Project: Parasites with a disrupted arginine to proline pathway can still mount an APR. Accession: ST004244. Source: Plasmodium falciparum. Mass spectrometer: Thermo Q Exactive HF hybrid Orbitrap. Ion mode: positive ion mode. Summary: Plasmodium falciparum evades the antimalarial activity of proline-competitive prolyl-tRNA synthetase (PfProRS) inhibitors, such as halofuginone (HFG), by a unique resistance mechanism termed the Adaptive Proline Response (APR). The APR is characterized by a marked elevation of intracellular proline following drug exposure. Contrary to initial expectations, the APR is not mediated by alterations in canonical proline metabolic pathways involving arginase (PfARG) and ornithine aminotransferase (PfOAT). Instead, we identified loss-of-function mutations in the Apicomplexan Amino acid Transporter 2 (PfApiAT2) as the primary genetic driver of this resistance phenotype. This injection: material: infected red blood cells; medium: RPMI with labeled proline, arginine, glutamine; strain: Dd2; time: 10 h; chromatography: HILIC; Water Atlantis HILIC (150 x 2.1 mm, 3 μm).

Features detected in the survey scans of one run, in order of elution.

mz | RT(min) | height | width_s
118.065 | 6.24 | 6.0e5 | 9
196.169 | 6.25 | 3.1e6 | 27
172.133 | 6.25 | 6.6e5 | 12
102.128 | 6.25 | 6.9e5 | 6
158.027 | 6.25 | 1.5e6 | 7
100.075 | 6.26 | 2.9e6 | 4
370.386 | 6.26 | 4.6e5 | 3
197.173 | 6.26 | 4.2e5 | 3
187.144 | 6.28 | 3.4e5 | 1
144.982 | 6.28 | 2.9e6 | 7
369.383 | 6.28 | 1.8e6 | 4
112.050 | 6.28 | 6.0e5 | 2
194.115 | 6.29 | 5.4e5 | 2
100.075 | 6.31 | 2.7e6 | 2
74.096 | 6.31 | 1.0e6 | 10
127.073 | 6.31 | 8.0e5 | 3
235.180 | 6.32 | 1.3e6 | 7
100.075 | 6.33 | 2.8e6 | 1
199.188 | 6.33 | 6.0e5 | 25
195.087 | 6.34 | 8.8e5 | 5
172.133 | 6.34 | 5.2e5 | 2
197.173 | 6.34 | 3.9e5 | 3
100.075 | 6.35 | 2.7e6 | 1
130.159 | 6.35 | 2.5e6 | 3
127.073 | 6.35 | 5.7e5 | 2
170.081 | 6.35 | 5.0e5 | 4
187.225 | 6.36 | 1.9e6 | 1
127.073 | 6.36 | 4.2e5 | 2
158.027 | 6.37 | 1.4e6 | 2
187.225 | 6.37 | 2.2e6 | 1
170.081 | 6.37 | 4.7e5 | 4
502.292 | 6.37 | 4.2e5 | 3
74.096 | 6.38 | 1.1e6 | 7
476.306 | 6.38 | 4.0e5 | 4
100.075 | 6.38 | 2.9e6 | 3
165.113 | 6.38 | 4.5e5 | 11
236.114 | 6.39 | 8.7e5 | 19
130.159 | 6.40 | 2.0e6 | 15
146.980 | 6.40 | 6.1e5 | 4
158.027 | 6.41 | 1.3e6 | 3
172.133 | 6.43 | 5.8e5 | 6
203.052 | 6.43 | 5.2e5 | 2
158.027 | 6.44 | 1.3e6 | 1
156.138 | 6.45 | 3.6e5 | 3
100.075 | 6.45 | 2.8e6 | 9
144.982 | 6.46 | 1.3e6 | 4
194.115 | 6.46 | 6.6e5 | 8
203.052 | 6.46 | 7.4e5 | 2
118.065 | 6.46 | 5.6e5 | 11
158.027 | 6.46 | 1.4e6 | 1
143.118 | 6.46 | 9.0e5 | 4
141.000 | 6.46 | 5.2e5 | 3
74.096 | 6.47 | 1.1e6 | 5
102.128 | 6.47 | 8.9e5 | 11
197.173 | 6.47 | 4.0e5 | 8
172.133 | 6.48 | 5.4e5 | 1
203.052 | 6.48 | 8.5e5 | 2
158.027 | 6.49 | 1.4e6 | 3
124.087 | 6.50 | 2.5e6 | 2
165.113 | 6.51 | 1.5e6 | 6
102.128 | 6.51 | 9.4e5 | 2
195.088 | 6.51 | 7.7e5 | 11
199.188 | 6.51 | 5.6e5 | 22
171.149 | 6.51 | 5.1e5 | 4
172.133 | 6.51 | 5.8e5 | 4
141.000 | 6.51 | 5.2e5 | 2
293.084 | 6.51 | 4.4e5 | 10
187.225 | 6.52 | 1.6e6 | 1
118.065 | 6.52 | 5.4e5 | 2
156.138 | 6.52 | 4.7e5 | 3
144.982 | 6.53 | 1.2e6 | 2
385.378 | 6.53 | 1.8e6 | 3
165.113 | 6.53 | 1.4e6 | 2
156.138 | 6.53 | 5.0e5 | 2
124.087 | 6.55 | 3.0e6 | 2
118.065 | 6.56 | 5.1e5 | 3
156.138 | 6.56 | 4.7e5 | 3
171.149 | 6.56 | 5.5e5 | 3
141.000 | 6.57 | 4.2e5 | 2
144.982 | 6.57 | 1.1e6 | 2
146.980 | 6.57 | 5.0e5 | 1
165.113 | 6.58 | 1.5e6 | 4
143.118 | 6.58 | 1.3e6 | 8
102.128 | 6.58 | 9.8e5 | 3
100.112 | 6.58 | 6.8e5 | 1
171.149 | 6.58 | 5.9e5 | 4
197.173 | 6.58 | 3.8e5 | 4
144.982 | 6.59 | 1.0e6 | 2
116.107 | 6.60 | 3.8e5 | 13
187.225 | 6.60 | 1.5e6 | 2
146.980 | 6.61 | 4.6e5 | 2
158.027 | 6.61 | 1.4e6 | 2
143.118 | 6.61 | 1.3e6 | 1
216.085 | 6.61 | 8.0e5 | 7
100.112 | 6.62 | 7.4e5 | 3
101.071 | 6.63 | 1.2e6 | 5
172.133 | 6.63 | 5.5e5 | 6
197.173 | 6.63 | 3.8e5 | 2
74.096 | 6.63 | 1.5e6 | 6
118.065 | 6.64 | 5.5e5 | 3
141.000 | 6.64 | 4.9e5 | 4
171.149 | 6.64 | 4.0e5 | 6
155.154 | 6.65 | 4.4e5 | 4
196.169 | 6.65 | 2.9e6 | 6
100.075 | 6.65 | 2.7e6 | 6
158.027 | 6.67 | 1.4e6 | 3
102.128 | 6.67 | 1.8e6 | 6
140.143 | 6.67 | 7.8e5 | 1
187.225 | 6.68 | 1.4e6 | 2
766.572 | 6.68 | 1.2e6 | 3
114.066 | 6.68 | 7.1e5 | 2
172.133 | 6.68 | 5.3e5 | 5
100.075 | 6.68 | 2.5e6 | 2
794.603 | 6.68 | 5.8e5 | 4
143.118 | 6.69 | 1.1e6 | 2
140.143 | 6.69 | 9.9e5 | 2
796.583 | 6.69 | 8.6e5 | 3
796.619 | 6.69 | 3.7e5 | 3
102.128 | 6.70 | 2.0e6 | 3
187.225 | 6.70 | 1.2e6 | 2
144.982 | 6.70 | 4.9e5 | 5
427.388 | 6.70 | 3.8e5 | 3
86.950 | 6.70 | 6.3e5 | 2
118.065 | 6.71 | 4.8e5 | 15
114.066 | 6.71 | 4.6e5 | 2
140.143 | 6.71 | 9.2e5 | 3
87.622 | 6.71 | 6.8e5 | 1
86.950 | 6.71 | 6.7e5 | 4
87.398 | 6.71 | 6.6e5 | 2
794.567 | 6.71 | 5.3e5 | 4
86.951 | 6.71 | 4.1e5 | 4
205.097 | 6.72 | 8.0e5 | 3
188.070 | 6.72 | 4.8e5 | 4
87.623 | 6.73 | 1.6e6 | 3
768.588 | 6.73 | 1.1e6 | 4
87.623 | 6.73 | 7.3e5 | 1
798.598 | 6.73 | 4.3e5 | 3
778.536 | 6.73 | 3.5e5 | 4
744.589 | 6.74 | 2.2e6 | 3
742.573 | 6.74 | 1.3e6 | 3
197.151 | 6.74 | 5.4e5 | 3
196.648 | 6.74 | 4.7e5 | 3
196.650 | 6.74 | 3.6e5 | 3
87.622 | 6.74 | 2.1e6 | 3
768.552 | 6.74 | 3.9e5 | 4
87.398 | 6.75 | 1.8e6 | 3
102.128 | 6.75 | 1.5e6 | 4
87.399 | 6.75 | 1.1e6 | 3
87.734 | 6.75 | 9.3e5 | 3
87.510 | 6.75 | 8.5e5 | 3
87.735 | 6.75 | 5.8e5 | 3
87.511 | 6.75 | 5.4e5 | 3
197.154 | 6.75 | 3.6e5 | 3
428.372 | 6.75 | 2.6e6 | 3
87.175 | 6.75 | 5.4e5 | 2
87.286 | 6.75 | 3.9e5 | 3
84.508 | 6.75 | 2.2e6 | 2
100.075 | 6.75 | 2.0e6 | 2
87.174 | 6.75 | 8.1e5 | 2
730.572 | 6.76 | 9.3e5 | 3
770.566 | 6.76 | 8.1e5 | 5
86.065 | 6.76 | 3.7e5 | 3
84.620 | 6.77 | 2.3e6 | 4
84.620 | 6.77 | 1.5e6 | 1
426.357 | 6.77 | 4.4e5 | 4
158.027 | 6.78 | 1.4e6 | 12
184.073 | 6.78 | 3.2e6 | 9
101.071 | 6.78 | 5.4e5 | 2
100.075 | 6.79 | 1.9e6 | 2
190.144 | 6.79 | 1.8e6 | 4
190.146 | 6.79 | 1.3e6 | 4
190.395 | 6.79 | 8.5e5 | 4
84.731 | 6.79 | 7.3e5 | 4
84.619 | 6.79 | 3.0e6 | 3
84.284 | 6.79 | 1.2e6 | 3
190.397 | 6.79 | 6.1e5 | 4
761.617 | 6.79 | 5.2e5 | 5
189.640 | 6.79 | 4.8e5 | 4
189.643 | 6.79 | 3.8e5 | 4
84.284 | 6.80 | 1.8e6 | 4
84.731 | 6.80 | 8.7e5 | 4
84.395 | 6.80 | 8.1e5 | 3
771.571 | 6.80 | 4.7e5 | 5
744.552 | 6.82 | 2.2e6 | 4
82.950 | 6.82 | 4.3e5 | 4
125.000 | 6.82 | 3.4e5 | 3
196.169 | 6.82 | 1.8e6 | 2
84.620 | 6.83 | 1.0e6 | 2
84.285 | 6.83 | 7.3e5 | 2
742.535 | 6.83 | 5.5e5 | 5
81.505 | 6.83 | 5.3e5 | 3
81.505 | 6.83 | 3.7e5 | 3
183.136 | 6.83 | 3.5e5 | 3
81.617 | 6.84 | 2.4e6 | 1
754.534 | 6.84 | 1.4e6 | 6
81.729 | 6.84 | 9.9e5 | 4
81.729 | 6.84 | 7.0e5 | 3
183.640 | 6.84 | 6.2e5 | 3
183.642 | 6.84 | 4.7e5 | 3
84.508 | 6.84 | 1.9e6 | 2
